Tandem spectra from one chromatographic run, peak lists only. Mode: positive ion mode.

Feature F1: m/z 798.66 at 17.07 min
<ions>
  <pt mz="243.97" intensity="53"/>
  <pt mz="325.76" intensity="8"/>
  <pt mz="442.44" intensity="20"/>
  <pt mz="514.36" intensity="72"/>
  <pt mz="589.94" intensity="23"/>
  <pt mz="700.22" intensity="10"/>
  <pt mz="711.05" intensity="5"/>
  <pt mz="752.31" intensity="40"/>
  <pt mz="754.30" intensity="43"/>
  <pt mz="780.82" intensity="17"/>
  <pt mz="787.79" intensity="52"/>
  <pt mz="798.34" intensity="100"/>
</ions>

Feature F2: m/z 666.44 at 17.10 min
<ions>
  <pt mz="494.50" intensity="42"/>
  <pt mz="620.84" intensity="50"/>
  <pt mz="634.02" intensity="27"/>
  <pt mz="637.35" intensity="46"/>
  <pt mz="643.60" intensity="83"/>
  <pt mz="647.91" intensity="6"/>
  <pt mz="666.57" intensity="100"/>
</ions>

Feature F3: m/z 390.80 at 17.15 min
<ions>
  <pt mz="112.51" intensity="5"/>
  <pt mz="148.84" intensity="100"/>
  <pt mz="166.63" intensity="49"/>
  <pt mz="259.65" intensity="5"/>
  <pt mz="260.44" intensity="21"/>
  <pt mz="278.61" intensity="79"/>
</ions>

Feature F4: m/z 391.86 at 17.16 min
<ions>
  <pt mz="112.57" intensity="4"/>
  <pt mz="148.88" intensity="70"/>
  <pt mz="166.68" intensity="23"/>
  <pt mz="258.96" intensity="5"/>
  <pt mz="260.35" intensity="64"/>
  <pt mz="278.62" intensity="100"/>
</ions>

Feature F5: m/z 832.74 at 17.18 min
<ions>
  <pt mz="266.81" intensity="14"/>
  <pt mz="268.86" intensity="12"/>
  <pt mz="284.57" intensity="26"/>
  <pt mz="298.40" intensity="27"/>
  <pt mz="354.77" intensity="100"/>
  <pt mz="355.79" intensity="22"/>
  <pt mz="358.27" intensity="17"/>
  <pt mz="384.91" intensity="6"/>
  <pt mz="428.67" intensity="16"/>
  <pt mz="502.61" intensity="29"/>
  <pt mz="503.66" intensity="10"/>
  <pt mz="732.70" intensity="7"/>
  <pt mz="737.64" intensity="8"/>
  <pt mz="797.34" intensity="9"/>
</ions>

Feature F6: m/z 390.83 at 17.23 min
<ions>
  <pt mz="112.43" intensity="6"/>
  <pt mz="148.85" intensity="100"/>
  <pt mz="166.62" intensity="48"/>
  <pt mz="260.30" intensity="21"/>
  <pt mz="278.62" intensity="83"/>
</ions>

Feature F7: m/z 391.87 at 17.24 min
<ions>
  <pt mz="112.55" intensity="7"/>
  <pt mz="148.87" intensity="69"/>
  <pt mz="166.66" intensity="26"/>
  <pt mz="258.85" intensity="4"/>
  <pt mz="259.84" intensity="11"/>
  <pt mz="260.46" intensity="54"/>
  <pt mz="278.66" intensity="100"/>
</ions>

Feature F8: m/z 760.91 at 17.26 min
<ions>
  <pt mz="298.54" intensity="62"/>
  <pt mz="299.61" intensity="22"/>
  <pt mz="300.50" intensity="31"/>
  <pt mz="358.35" intensity="10"/>
  <pt mz="359.42" intensity="11"/>
  <pt mz="360.41" intensity="7"/>
  <pt mz="428.90" intensity="8"/>
  <pt mz="429.75" intensity="16"/>
  <pt mz="430.78" intensity="22"/>
  <pt mz="502.71" intensity="25"/>
  <pt mz="503.72" intensity="26"/>
  <pt mz="504.72" intensity="100"/>
  <pt mz="505.69" intensity="22"/>
  <pt mz="742.66" intensity="18"/>
</ions>

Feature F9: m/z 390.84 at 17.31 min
<ions>
  <pt mz="112.65" intensity="7"/>
  <pt mz="148.86" intensity="100"/>
  <pt mz="166.62" intensity="52"/>
  <pt mz="260.31" intensity="25"/>
  <pt mz="277.87" intensity="4"/>
  <pt mz="278.65" intensity="92"/>
</ions>

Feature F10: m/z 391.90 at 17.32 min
<ions>
  <pt mz="112.77" intensity="5"/>
  <pt mz="148.86" intensity="64"/>
  <pt mz="166.62" intensity="24"/>
  <pt mz="259.57" intensity="5"/>
  <pt mz="260.42" intensity="55"/>
  <pt mz="278.62" intensity="100"/>
  <pt mz="279.70" intensity="4"/>
</ions>

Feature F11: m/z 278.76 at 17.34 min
<ions>
  <pt mz="148.62" intensity="26"/>
  <pt mz="156.55" intensity="5"/>
  <pt mz="166.76" intensity="31"/>
  <pt mz="194.36" intensity="4"/>
  <pt mz="204.51" intensity="100"/>
  <pt mz="222.73" intensity="4"/>
  <pt mz="245.47" intensity="9"/>
  <pt mz="260.64" intensity="9"/>
  <pt mz="278.75" intensity="22"/>
</ions>

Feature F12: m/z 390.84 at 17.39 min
<ions>
  <pt mz="112.35" intensity="6"/>
  <pt mz="148.87" intensity="100"/>
  <pt mz="166.68" intensity="45"/>
  <pt mz="260.36" intensity="29"/>
  <pt mz="278.62" intensity="74"/>
</ions>

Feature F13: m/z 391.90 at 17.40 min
<ions>
  <pt mz="112.50" intensity="5"/>
  <pt mz="148.81" intensity="88"/>
  <pt mz="166.59" intensity="27"/>
  <pt mz="259.40" intensity="7"/>
  <pt mz="260.36" intensity="61"/>
  <pt mz="278.57" intensity="100"/>
  <pt mz="279.67" intensity="6"/>
</ions>

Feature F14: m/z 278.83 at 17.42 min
<ions>
  <pt mz="118.87" intensity="4"/>
  <pt mz="148.85" intensity="30"/>
  <pt mz="166.58" intensity="54"/>
  <pt mz="182.80" intensity="14"/>
  <pt mz="200.73" intensity="5"/>
  <pt mz="203.80" intensity="14"/>
  <pt mz="204.58" intensity="100"/>
  <pt mz="260.64" intensity="26"/>
  <pt mz="261.61" intensity="11"/>
  <pt mz="264.69" intensity="6"/>
  <pt mz="278.87" intensity="20"/>
</ions>

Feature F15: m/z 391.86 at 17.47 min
<ions>
  <pt mz="148.85" intensity="71"/>
  <pt mz="166.67" intensity="27"/>
  <pt mz="259.31" intensity="7"/>
  <pt mz="260.37" intensity="64"/>
  <pt mz="277.97" intensity="10"/>
  <pt mz="278.67" intensity="100"/>
  <pt mz="279.68" intensity="6"/>
</ions>

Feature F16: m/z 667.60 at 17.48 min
<ions>
  <pt mz="276.95" intensity="40"/>
  <pt mz="427.06" intensity="21"/>
  <pt mz="547.43" intensity="97"/>
  <pt mz="564.25" intensity="84"/>
  <pt mz="589.05" intensity="81"/>
  <pt mz="609.31" intensity="100"/>
  <pt mz="649.77" intensity="78"/>
  <pt mz="651.88" intensity="41"/>
  <pt mz="667.79" intensity="9"/>
</ions>

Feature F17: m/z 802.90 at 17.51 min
<ions>
  <pt mz="243.98" intensity="11"/>
  <pt mz="388.48" intensity="18"/>
  <pt mz="520.71" intensity="5"/>
  <pt mz="577.04" intensity="5"/>
  <pt mz="621.69" intensity="4"/>
  <pt mz="667.19" intensity="12"/>
  <pt mz="675.49" intensity="7"/>
  <pt mz="687.70" intensity="9"/>
  <pt mz="694.34" intensity="14"/>
  <pt mz="733.59" intensity="5"/>
  <pt mz="758.83" intensity="7"/>
  <pt mz="773.14" intensity="5"/>
  <pt mz="785.12" intensity="14"/>
  <pt mz="803.17" intensity="100"/>
</ions>

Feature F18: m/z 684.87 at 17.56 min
<ions>
  <pt mz="354.77" intensity="8"/>
  <pt mz="358.44" intensity="16"/>
  <pt mz="359.44" intensity="9"/>
  <pt mz="428.77" intensity="100"/>
  <pt mz="429.77" intensity="42"/>
  <pt mz="666.43" intensity="8"/>
  <pt mz="684.80" intensity="7"/>
</ions>

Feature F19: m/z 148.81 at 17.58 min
<ions>
  <pt mz="72.73" intensity="6"/>
  <pt mz="101.65" intensity="1"/>
  <pt mz="104.86" intensity="1"/>
  <pt mz="106.76" intensity="3"/>
  <pt mz="116.49" intensity="7"/>
  <pt mz="120.87" intensity="2"/>
  <pt mz="121.54" intensity="2"/>
  <pt mz="130.24" intensity="11"/>
  <pt mz="130.93" intensity="2"/>
  <pt mz="134.56" intensity="5"/>
  <pt mz="148.84" intensity="100"/>
</ions>

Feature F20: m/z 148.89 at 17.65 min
<ions>
  <pt mz="46.25" intensity="1"/>
  <pt mz="72.42" intensity="1"/>
  <pt mz="99.61" intensity="3"/>
  <pt mz="104.69" intensity="2"/>
  <pt mz="116.54" intensity="4"/>
  <pt mz="130.68" intensity="3"/>
  <pt mz="148.76" intensity="100"/>
</ions>

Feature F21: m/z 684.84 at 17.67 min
<ions>
  <pt mz="354.75" intensity="9"/>
  <pt mz="358.36" intensity="21"/>
  <pt mz="359.43" intensity="7"/>
  <pt mz="428.80" intensity="100"/>
  <pt mz="429.77" intensity="28"/>
</ions>

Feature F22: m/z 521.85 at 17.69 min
<ions>
  <pt mz="333.58" intensity="4"/>
  <pt mz="350.73" intensity="8"/>
  <pt mz="394.79" intensity="5"/>
  <pt mz="395.57" intensity="46"/>
  <pt mz="409.58" intensity="100"/>
  <pt mz="521.83" intensity="10"/>
</ions>

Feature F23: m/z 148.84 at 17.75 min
<ions>
  <pt mz="42.71" intensity="2"/>
  <pt mz="72.66" intensity="5"/>
  <pt mz="85.67" intensity="1"/>
  <pt mz="104.70" intensity="2"/>
  <pt mz="112.77" intensity="2"/>
  <pt mz="116.50" intensity="7"/>
  <pt mz="118.59" intensity="2"/>
  <pt mz="120.68" intensity="6"/>
  <pt mz="122.90" intensity="2"/>
  <pt mz="130.56" intensity="9"/>
  <pt mz="131.83" intensity="2"/>
  <pt mz="132.84" intensity="1"/>
  <pt mz="134.29" intensity="4"/>
  <pt mz="148.87" intensity="100"/>
</ions>

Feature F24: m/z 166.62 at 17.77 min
<ions>
  <pt mz="83.61" intensity="3"/>
  <pt mz="98.70" intensity="4"/>
  <pt mz="104.85" intensity="10"/>
  <pt mz="119.76" intensity="32"/>
  <pt mz="120.62" intensity="10"/>
  <pt mz="123.60" intensity="3"/>
  <pt mz="131.07" intensity="4"/>
  <pt mz="134.55" intensity="7"/>
  <pt mz="138.77" intensity="11"/>
  <pt mz="147.73" intensity="14"/>
  <pt mz="148.66" intensity="76"/>
  <pt mz="149.68" intensity="5"/>
  <pt mz="152.37" intensity="5"/>
  <pt mz="166.82" intensity="100"/>
</ions>

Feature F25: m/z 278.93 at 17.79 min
<ions>
  <pt mz="148.82" intensity="20"/>
  <pt mz="166.49" intensity="20"/>
  <pt mz="202.73" intensity="5"/>
  <pt mz="204.48" intensity="100"/>
  <pt mz="278.78" intensity="10"/>
</ions>

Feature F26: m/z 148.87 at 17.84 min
<ions>
  <pt mz="72.83" intensity="4"/>
  <pt mz="105.00" intensity="1"/>
  <pt mz="116.49" intensity="6"/>
  <pt mz="119.84" intensity="1"/>
  <pt mz="120.64" intensity="2"/>
  <pt mz="130.49" intensity="10"/>
  <pt mz="134.61" intensity="4"/>
  <pt mz="136.55" intensity="2"/>
  <pt mz="148.83" intensity="100"/>
</ions>

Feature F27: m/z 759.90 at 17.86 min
<ions>
  <pt mz="280.78" intensity="18"/>
  <pt mz="298.54" intensity="93"/>
  <pt mz="299.48" intensity="54"/>
  <pt mz="300.44" intensity="24"/>
  <pt mz="358.49" intensity="24"/>
  <pt mz="428.81" intensity="44"/>
  <pt mz="429.83" intensity="34"/>
  <pt mz="430.80" intensity="37"/>
  <pt mz="502.75" intensity="63"/>
  <pt mz="503.73" intensity="100"/>
  <pt mz="504.79" intensity="43"/>
  <pt mz="741.61" intensity="19"/>
  <pt mz="758.21" intensity="14"/>
  <pt mz="759.94" intensity="16"/>
</ions>

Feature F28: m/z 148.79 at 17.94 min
<ions>
  <pt mz="86.67" intensity="1"/>
  <pt mz="101.63" intensity="2"/>
  <pt mz="103.47" intensity="2"/>
  <pt mz="104.40" intensity="1"/>
  <pt mz="116.58" intensity="3"/>
  <pt mz="129.64" intensity="1"/>
  <pt mz="130.57" intensity="12"/>
  <pt mz="134.45" intensity="3"/>
  <pt mz="148.86" intensity="100"/>
</ions>

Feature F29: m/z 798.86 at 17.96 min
<ions>
  <pt mz="441.73" intensity="25"/>
  <pt mz="580.36" intensity="100"/>
  <pt mz="590.54" intensity="29"/>
  <pt mz="717.05" intensity="20"/>
  <pt mz="723.10" intensity="6"/>
  <pt mz="741.18" intensity="30"/>
  <pt mz="761.96" intensity="43"/>
  <pt mz="780.23" intensity="46"/>
  <pt mz="799.13" intensity="29"/>
</ions>

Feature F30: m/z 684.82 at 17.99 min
<ions>
  <pt mz="354.77" intensity="13"/>
  <pt mz="355.89" intensity="4"/>
  <pt mz="358.27" intensity="11"/>
  <pt mz="359.30" intensity="5"/>
  <pt mz="428.75" intensity="100"/>
  <pt mz="429.76" intensity="31"/>
  <pt mz="444.76" intensity="5"/>
</ions>

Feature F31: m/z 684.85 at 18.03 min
<ions>
  <pt mz="354.77" intensity="11"/>
  <pt mz="358.34" intensity="7"/>
  <pt mz="359.43" intensity="5"/>
  <pt mz="428.72" intensity="100"/>
  <pt mz="429.77" intensity="38"/>
  <pt mz="684.86" intensity="5"/>
</ions>

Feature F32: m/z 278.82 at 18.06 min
<ions>
  <pt mz="148.81" intensity="9"/>
  <pt mz="166.60" intensity="24"/>
  <pt mz="204.53" intensity="100"/>
  <pt mz="220.77" intensity="6"/>
  <pt mz="241.84" intensity="5"/>
  <pt mz="245.64" intensity="5"/>
  <pt mz="278.80" intensity="12"/>
</ions>

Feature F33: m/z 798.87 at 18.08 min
<ions>
  <pt mz="362.82" intensity="38"/>
  <pt mz="497.62" intensity="94"/>
  <pt mz="516.88" intensity="100"/>
  <pt mz="558.86" intensity="11"/>
  <pt mz="567.71" intensity="14"/>
  <pt mz="589.64" intensity="23"/>
  <pt mz="640.40" intensity="34"/>
  <pt mz="667.71" intensity="4"/>
  <pt mz="738.30" intensity="44"/>
  <pt mz="767.79" intensity="22"/>
  <pt mz="791.14" intensity="11"/>
  <pt mz="799.16" intensity="34"/>
</ions>

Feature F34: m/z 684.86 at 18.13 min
<ions>
  <pt mz="354.72" intensity="13"/>
  <pt mz="358.50" intensity="14"/>
  <pt mz="359.46" intensity="7"/>
  <pt mz="428.78" intensity="100"/>
  <pt mz="429.77" intensity="45"/>
  <pt mz="444.83" intensity="5"/>
  <pt mz="684.83" intensity="7"/>
</ions>

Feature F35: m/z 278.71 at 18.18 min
<ions>
  <pt mz="108.90" intensity="6"/>
  <pt mz="148.88" intensity="32"/>
  <pt mz="166.82" intensity="9"/>
  <pt mz="203.88" intensity="25"/>
  <pt mz="204.59" intensity="100"/>
  <pt mz="218.90" intensity="6"/>
  <pt mz="233.78" intensity="6"/>
  <pt mz="236.97" intensity="19"/>
  <pt mz="242.60" intensity="14"/>
  <pt mz="246.55" intensity="24"/>
  <pt mz="249.48" intensity="5"/>
  <pt mz="260.59" intensity="9"/>
  <pt mz="264.53" intensity="10"/>
  <pt mz="278.97" intensity="21"/>
</ions>

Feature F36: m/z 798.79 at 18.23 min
<ions>
  <pt mz="319.04" intensity="40"/>
  <pt mz="425.55" intensity="30"/>
  <pt mz="589.69" intensity="100"/>
  <pt mz="645.64" intensity="35"/>
  <pt mz="668.86" intensity="19"/>
  <pt mz="691.84" intensity="60"/>
  <pt mz="710.21" intensity="10"/>
  <pt mz="737.94" intensity="15"/>
  <pt mz="738.79" intensity="33"/>
  <pt mz="752.31" intensity="61"/>
  <pt mz="755.15" intensity="24"/>
  <pt mz="780.01" intensity="14"/>
  <pt mz="799.07" intensity="54"/>
</ions>

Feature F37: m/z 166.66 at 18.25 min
<ions>
  <pt mz="104.72" intensity="7"/>
  <pt mz="106.41" intensity="2"/>
  <pt mz="119.65" intensity="6"/>
  <pt mz="120.99" intensity="11"/>
  <pt mz="122.65" intensity="5"/>
  <pt mz="124.10" intensity="5"/>
  <pt mz="131.76" intensity="8"/>
  <pt mz="134.61" intensity="7"/>
  <pt mz="137.82" intensity="4"/>
  <pt mz="147.68" intensity="5"/>
  <pt mz="148.70" intensity="47"/>
  <pt mz="150.10" intensity="9"/>
  <pt mz="152.50" intensity="9"/>
  <pt mz="166.83" intensity="100"/>
</ions>

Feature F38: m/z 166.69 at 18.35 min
<ions>
  <pt mz="70.41" intensity="3"/>
  <pt mz="104.83" intensity="7"/>
  <pt mz="106.39" intensity="6"/>
  <pt mz="109.40" intensity="4"/>
  <pt mz="110.90" intensity="3"/>
  <pt mz="124.65" intensity="6"/>
  <pt mz="134.75" intensity="4"/>
  <pt mz="138.00" intensity="7"/>
  <pt mz="138.90" intensity="5"/>
  <pt mz="148.66" intensity="68"/>
  <pt mz="149.67" intensity="37"/>
  <pt mz="152.24" intensity="4"/>
  <pt mz="162.50" intensity="4"/>
  <pt mz="166.72" intensity="100"/>
</ions>

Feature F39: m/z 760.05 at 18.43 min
<ions>
  <pt mz="298.46" intensity="100"/>
  <pt mz="299.56" intensity="46"/>
  <pt mz="300.55" intensity="24"/>
  <pt mz="358.44" intensity="21"/>
  <pt mz="359.44" intensity="15"/>
  <pt mz="360.31" intensity="15"/>
  <pt mz="428.66" intensity="26"/>
  <pt mz="429.73" intensity="35"/>
  <pt mz="430.77" intensity="22"/>
  <pt mz="502.77" intensity="49"/>
  <pt mz="503.75" intensity="70"/>
  <pt mz="504.72" intensity="55"/>
  <pt mz="741.62" intensity="11"/>
  <pt mz="759.82" intensity="25"/>
</ions>

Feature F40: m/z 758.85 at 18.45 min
<ions>
  <pt mz="280.83" intensity="10"/>
  <pt mz="282.52" intensity="9"/>
  <pt mz="297.45" intensity="5"/>
  <pt mz="298.46" intensity="98"/>
  <pt mz="299.48" intensity="25"/>
  <pt mz="354.76" intensity="8"/>
  <pt mz="358.49" intensity="16"/>
  <pt mz="359.60" intensity="6"/>
  <pt mz="428.72" intensity="50"/>
  <pt mz="429.79" intensity="9"/>
  <pt mz="502.78" intensity="100"/>
  <pt mz="503.70" intensity="13"/>
  <pt mz="740.44" intensity="7"/>
  <pt mz="758.84" intensity="6"/>
</ions>

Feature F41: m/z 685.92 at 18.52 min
<ions>
  <pt mz="354.70" intensity="12"/>
  <pt mz="355.84" intensity="5"/>
  <pt mz="356.80" intensity="7"/>
  <pt mz="358.45" intensity="17"/>
  <pt mz="359.50" intensity="18"/>
  <pt mz="360.43" intensity="13"/>
  <pt mz="428.81" intensity="56"/>
  <pt mz="429.79" intensity="100"/>
  <pt mz="430.72" intensity="64"/>
  <pt mz="667.46" intensity="4"/>
  <pt mz="685.76" intensity="8"/>
</ions>

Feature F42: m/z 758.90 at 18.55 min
<ions>
  <pt mz="280.76" intensity="14"/>
  <pt mz="282.17" intensity="8"/>
  <pt mz="297.85" intensity="8"/>
  <pt mz="298.57" intensity="100"/>
  <pt mz="299.52" intensity="21"/>
  <pt mz="354.83" intensity="7"/>
  <pt mz="358.52" intensity="16"/>
  <pt mz="359.46" intensity="8"/>
  <pt mz="414.90" intensity="9"/>
  <pt mz="428.74" intensity="46"/>
  <pt mz="429.79" intensity="11"/>
  <pt mz="502.70" intensity="81"/>
  <pt mz="503.72" intensity="32"/>
  <pt mz="740.68" intensity="10"/>
</ions>

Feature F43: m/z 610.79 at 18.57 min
<ions>
  <pt mz="284.29" intensity="10"/>
  <pt mz="298.46" intensity="20"/>
  <pt mz="354.68" intensity="100"/>
  <pt mz="355.69" intensity="66"/>
  <pt mz="370.83" intensity="10"/>
  <pt mz="373.28" intensity="16"/>
  <pt mz="386.62" intensity="6"/>
  <pt mz="497.75" intensity="9"/>
  <pt mz="555.80" intensity="6"/>
  <pt mz="559.24" intensity="12"/>
  <pt mz="592.76" intensity="6"/>
  <pt mz="593.81" intensity="12"/>
  <pt mz="608.98" intensity="13"/>
  <pt mz="611.01" intensity="31"/>
</ions>

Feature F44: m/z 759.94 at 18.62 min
<ions>
  <pt mz="280.94" intensity="12"/>
  <pt mz="298.47" intensity="100"/>
  <pt mz="299.50" intensity="41"/>
  <pt mz="300.54" intensity="20"/>
  <pt mz="358.43" intensity="21"/>
  <pt mz="359.50" intensity="11"/>
  <pt mz="428.76" intensity="26"/>
  <pt mz="429.79" intensity="38"/>
  <pt mz="430.81" intensity="30"/>
  <pt mz="502.82" intensity="59"/>
  <pt mz="503.71" intensity="76"/>
  <pt mz="504.74" intensity="53"/>
  <pt mz="741.61" intensity="13"/>
  <pt mz="759.86" intensity="11"/>
</ions>

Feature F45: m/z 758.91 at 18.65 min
<ions>
  <pt mz="280.96" intensity="15"/>
  <pt mz="282.49" intensity="8"/>
  <pt mz="297.19" intensity="9"/>
  <pt mz="297.84" intensity="14"/>
  <pt mz="298.50" intensity="100"/>
  <pt mz="299.47" intensity="32"/>
  <pt mz="354.77" intensity="7"/>
  <pt mz="358.48" intensity="19"/>
  <pt mz="359.48" intensity="13"/>
  <pt mz="428.78" intensity="69"/>
  <pt mz="429.81" intensity="19"/>
  <pt mz="502.71" intensity="87"/>
  <pt mz="503.74" intensity="30"/>
  <pt mz="740.54" intensity="10"/>
</ions>

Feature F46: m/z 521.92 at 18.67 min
<ions>
  <pt mz="333.56" intensity="9"/>
  <pt mz="351.24" intensity="8"/>
  <pt mz="395.49" intensity="45"/>
  <pt mz="409.58" intensity="100"/>
  <pt mz="521.77" intensity="15"/>
</ions>

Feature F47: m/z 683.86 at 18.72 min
<ions>
  <pt mz="354.72" intensity="9"/>
  <pt mz="358.45" intensity="25"/>
  <pt mz="428.75" intensity="100"/>
  <pt mz="683.83" intensity="10"/>
</ions>

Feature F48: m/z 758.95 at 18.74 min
<ions>
  <pt mz="266.80" intensity="8"/>
  <pt mz="280.85" intensity="19"/>
  <pt mz="282.56" intensity="7"/>
  <pt mz="298.52" intensity="100"/>
  <pt mz="299.51" intensity="38"/>
  <pt mz="354.84" intensity="8"/>
  <pt mz="358.42" intensity="28"/>
  <pt mz="359.44" intensity="7"/>
  <pt mz="428.69" intensity="42"/>
  <pt mz="429.78" intensity="20"/>
  <pt mz="502.71" intensity="79"/>
  <pt mz="503.68" intensity="42"/>
  <pt mz="518.83" intensity="5"/>
  <pt mz="740.56" intensity="15"/>
</ions>

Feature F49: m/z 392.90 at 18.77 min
<ions>
  <pt mz="113.52" intensity="6"/>
  <pt mz="148.84" intensity="83"/>
  <pt mz="149.90" intensity="60"/>
  <pt mz="151.00" intensity="4"/>
  <pt mz="166.64" intensity="34"/>
  <pt mz="167.64" intensity="21"/>
  <pt mz="259.21" intensity="7"/>
  <pt mz="260.35" intensity="40"/>
  <pt mz="261.38" intensity="78"/>
  <pt mz="262.40" intensity="7"/>
  <pt mz="277.98" intensity="5"/>
  <pt mz="278.73" intensity="65"/>
  <pt mz="279.67" intensity="100"/>
  <pt mz="280.68" intensity="15"/>
</ions>

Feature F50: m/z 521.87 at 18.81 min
<ions>
  <pt mz="297.34" intensity="7"/>
  <pt mz="333.54" intensity="7"/>
  <pt mz="350.96" intensity="9"/>
  <pt mz="365.55" intensity="4"/>
  <pt mz="381.50" intensity="5"/>
  <pt mz="394.36" intensity="4"/>
  <pt mz="394.98" intensity="6"/>
  <pt mz="395.59" intensity="46"/>
  <pt mz="409.67" intensity="100"/>
  <pt mz="521.91" intensity="13"/>
</ions>

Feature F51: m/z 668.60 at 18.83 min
<ions>
  <pt mz="555.47" intensity="32"/>
  <pt mz="607.92" intensity="20"/>
  <pt mz="636.45" intensity="16"/>
  <pt mz="649.08" intensity="13"/>
  <pt mz="649.71" intensity="100"/>
  <pt mz="656.39" intensity="48"/>
</ions>

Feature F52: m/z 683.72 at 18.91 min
<ions>
  <pt mz="284.51" intensity="4"/>
  <pt mz="354.74" intensity="11"/>
  <pt mz="358.38" intensity="34"/>
  <pt mz="428.70" intensity="100"/>
  <pt mz="683.79" intensity="9"/>
</ions>

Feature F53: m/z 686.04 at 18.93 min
<ions>
  <pt mz="238.42" intensity="4"/>
  <pt mz="354.79" intensity="8"/>
  <pt mz="356.90" intensity="8"/>
  <pt mz="358.42" intensity="16"/>
  <pt mz="359.59" intensity="8"/>
  <pt mz="360.50" intensity="20"/>
  <pt mz="428.78" intensity="55"/>
  <pt mz="429.81" intensity="75"/>
  <pt mz="430.78" intensity="100"/>
  <pt mz="446.74" intensity="5"/>
  <pt mz="685.83" intensity="44"/>
</ions>

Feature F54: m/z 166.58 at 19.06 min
<ions>
  <pt mz="104.81" intensity="18"/>
  <pt mz="106.84" intensity="10"/>
  <pt mz="120.79" intensity="5"/>
  <pt mz="124.71" intensity="9"/>
  <pt mz="134.66" intensity="9"/>
  <pt mz="138.97" intensity="6"/>
  <pt mz="148.65" intensity="91"/>
  <pt mz="149.73" intensity="14"/>
  <pt mz="152.40" intensity="7"/>
  <pt mz="166.81" intensity="100"/>
</ions>

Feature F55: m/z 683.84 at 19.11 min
<ions>
  <pt mz="354.70" intensity="9"/>
  <pt mz="358.24" intensity="24"/>
  <pt mz="428.72" intensity="100"/>
  <pt mz="683.79" intensity="14"/>
</ions>

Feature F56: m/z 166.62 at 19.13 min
<ions>
  <pt mz="87.83" intensity="2"/>
  <pt mz="92.81" intensity="3"/>
  <pt mz="93.67" intensity="2"/>
  <pt mz="104.90" intensity="9"/>
  <pt mz="119.78" intensity="3"/>
  <pt mz="120.81" intensity="4"/>
  <pt mz="124.72" intensity="3"/>
  <pt mz="134.55" intensity="3"/>
  <pt mz="139.00" intensity="9"/>
  <pt mz="147.87" intensity="15"/>
  <pt mz="148.77" intensity="54"/>
  <pt mz="152.34" intensity="10"/>
  <pt mz="162.09" intensity="3"/>
  <pt mz="166.83" intensity="100"/>
</ions>

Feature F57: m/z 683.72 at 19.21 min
<ions>
  <pt mz="354.81" intensity="12"/>
  <pt mz="358.40" intensity="34"/>
  <pt mz="428.73" intensity="100"/>
  <pt mz="683.84" intensity="6"/>
</ions>

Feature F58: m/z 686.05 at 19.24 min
<ions>
  <pt mz="298.61" intensity="5"/>
  <pt mz="354.78" intensity="16"/>
  <pt mz="355.80" intensity="12"/>
  <pt mz="356.77" intensity="13"/>
  <pt mz="358.56" intensity="20"/>
  <pt mz="359.55" intensity="16"/>
  <pt mz="360.45" intensity="29"/>
  <pt mz="428.78" intensity="69"/>
  <pt mz="429.79" intensity="87"/>
  <pt mz="430.76" intensity="100"/>
  <pt mz="446.17" intensity="4"/>
  <pt mz="685.83" intensity="40"/>
</ions>

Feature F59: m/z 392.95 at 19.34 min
<ions>
  <pt mz="112.58" intensity="9"/>
  <pt mz="148.86" intensity="72"/>
  <pt mz="149.90" intensity="36"/>
  <pt mz="150.87" intensity="8"/>
  <pt mz="166.59" intensity="34"/>
  <pt mz="167.66" intensity="24"/>
  <pt mz="260.39" intensity="32"/>
  <pt mz="261.36" intensity="45"/>
  <pt mz="278.65" intensity="49"/>
  <pt mz="279.66" intensity="100"/>
  <pt mz="280.67" intensity="19"/>
  <pt mz="391.18" intensity="5"/>
</ions>

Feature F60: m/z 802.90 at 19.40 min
<ions>
  <pt mz="413.35" intensity="20"/>
  <pt mz="502.59" intensity="41"/>
  <pt mz="506.68" intensity="59"/>
  <pt mz="643.77" intensity="28"/>
  <pt mz="732.23" intensity="16"/>
  <pt mz="742.36" intensity="10"/>
  <pt mz="747.40" intensity="30"/>
  <pt mz="749.31" intensity="7"/>
  <pt mz="755.33" intensity="6"/>
  <pt mz="764.95" intensity="18"/>
  <pt mz="769.43" intensity="100"/>
  <pt mz="783.90" intensity="42"/>
  <pt mz="785.84" intensity="32"/>
  <pt mz="802.93" intensity="44"/>
</ions>

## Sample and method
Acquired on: LCQ Advantage
Sample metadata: run type: medium control; treatment: untreated
Project: Biofilm inhibitor taurolithocholic acid alters colony morphology, specialized metabolism, and virulence of Pseudomonas aeruginosa
Repository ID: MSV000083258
